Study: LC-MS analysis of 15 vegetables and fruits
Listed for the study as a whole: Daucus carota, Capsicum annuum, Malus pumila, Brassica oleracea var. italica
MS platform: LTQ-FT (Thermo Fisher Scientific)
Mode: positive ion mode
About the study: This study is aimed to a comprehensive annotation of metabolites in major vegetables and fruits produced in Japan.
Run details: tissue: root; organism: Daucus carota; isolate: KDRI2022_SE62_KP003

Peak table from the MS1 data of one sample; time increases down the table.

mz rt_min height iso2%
486.289 104.90 1.3e4 -
210.135 104.90 9.2e3 -
964.830 104.94 2.5e4 -
1381.069 104.94 1.5e4 -
420.260 104.94 1.3e4 -
671.964 104.98 2.7e4 -
674.481 104.98 2.7e4 -
381.004 104.98 1.4e4 -
748.645 105.70 1.9e3 -
673.222 105.94 3.1e3 -
613.833 106.02 2.4e3 -
736.599 106.02 1.2e3 -
962.250 106.06 1.8e3 -
562.074 106.17 8.7e2 -
967.419 106.50 1.4e3 -
670.715 106.50 1.1e3 -
750.993 106.50 6.9e2 -
673.223 106.75 3.1e3 -
